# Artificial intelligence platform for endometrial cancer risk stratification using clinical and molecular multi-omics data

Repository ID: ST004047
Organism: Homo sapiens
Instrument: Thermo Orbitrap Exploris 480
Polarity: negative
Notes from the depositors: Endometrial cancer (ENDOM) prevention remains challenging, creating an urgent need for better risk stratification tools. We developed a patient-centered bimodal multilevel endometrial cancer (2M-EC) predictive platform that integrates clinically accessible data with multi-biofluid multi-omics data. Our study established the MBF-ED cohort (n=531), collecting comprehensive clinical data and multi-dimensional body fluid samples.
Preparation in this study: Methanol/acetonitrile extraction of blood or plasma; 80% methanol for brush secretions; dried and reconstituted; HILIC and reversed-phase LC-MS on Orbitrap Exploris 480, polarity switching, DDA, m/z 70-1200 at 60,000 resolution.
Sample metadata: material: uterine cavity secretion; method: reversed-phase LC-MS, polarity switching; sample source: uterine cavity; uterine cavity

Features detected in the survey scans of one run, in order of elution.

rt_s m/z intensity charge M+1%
41 506.740 2.3e6 - -
41 186.038 2.3e6 - -
41 492.763 2.3e6 - -
41 236.884 2.2e6 - -
41 608.680 2.2e6 - -
41 548.724 2.2e6 - -
41 600.610 2.1e6 - -
41 192.988 2.1e6 - -
41 606.683 2.0e6 - -
41 174.931 2.0e6 - -
41 508.737 2.0e6 - -
41 154.881 2.0e6 - -
41 332.864 2.0e6 - -
41 550.722 2.0e6 - -
41 482.695 1.9e6 - -
41 236.065 1.9e6 - -
41 454.854 1.9e6 - -
41 390.822 1.9e6 - -
41 484.692 1.9e6 - -
41 584.636 1.9e6 - -
41 165.040 1.9e6 - -
41 330.867 1.8e6 - -
41 626.651 1.8e6 - -
41 566.696 1.8e6 - -
41 524.680 1.7e6 - -
41 648.699 1.7e6 - -
41 214.836 1.7e6 - -
41 526.677 1.7e6 - -
41 488.769 1.6e6 - -
41 622.657 1.6e6 - -
41 388.825 1.6e6 - -
41 564.698 1.5e6 - -
41 341.904 1.5e6 - -
41 234.869 1.5e6 - -
41 277.911 1.5e6 - -
41 366.778 1.5e6 - -
41 598.613 1.5e6 - -
41 176.981 1.5e6 - -
41 408.762 1.4e6 - -
41 470.715 1.4e6 - -
41 646.701 1.4e6 - -
41 540.654 1.4e6 - -
41 582.638 1.4e6 - -
41 176.044 1.3e6 - -
41 464.724 1.3e6 - -
41 610.677 1.3e6 - -
41 285.942 1.3e6 - -
41 176.928 1.3e6 - -
41 588.743 1.3e6 - -
41 504.743 1.3e6 - -
41 430.810 1.2e6 - -
41 414.867 1.2e6 - -
41 528.674 1.2e6 - -
41 690.683 1.1e6 - -
41 354.798 1.1e6 - -
41 486.690 1.1e6 - -
41 258.047 1.1e6 - -
41 546.727 1.1e6 - -
41 335.870 1.1e6 - -
41 392.819 1.0e6 - -
41 590.740 1.0e6 - -
41 410.759 1.0e6 - -
41 532.782 1.0e6 - -
41 450.778 1.0e6 - -
41 401.859 9.9e5 - -
41 568.693 9.3e5 - -
41 368.775 9.2e5 - -
41 666.638 9.1e5 - -
41 552.719 8.9e5 - -
41 682.612 8.7e5 - -
41 446.784 8.6e5 - -
41 494.760 8.6e5 - -
41 510.734 8.5e5 - -
41 395.825 8.0e5 - -
41 604.686 7.7e5 - -
41 236.866 7.7e5 - -
41 650.696 7.6e5 - -
41 189.989 7.6e5 - -
41 453.784 7.6e5 - -
41 459.818 7.4e5 - -
41 586.746 6.7e5 - -
41 192.959 6.4e5 - -
41 312.814 6.3e5 - -
41 250.861 5.9e5 - -
41 228.813 5.8e5 - -
41 253.010 5.3e5 - -
41 370.016 4.8e5 - -
41 345.898 4.5e5 - -
42 308.819 4.5e6 - -
42 108.902 4.4e6 - -
42 286.772 4.3e6 - -
42 282.778 4.2e6 - -
42 227.065 4.0e6 - -
42 206.010 3.7e6 - -
42 161.994 3.4e6 - -
42 306.822 3.3e6 - -
42 110.899 3.0e6 - -
42 310.816 2.7e6 - -
42 212.021 2.6e6 - -
42 624.654 2.1e6 - -
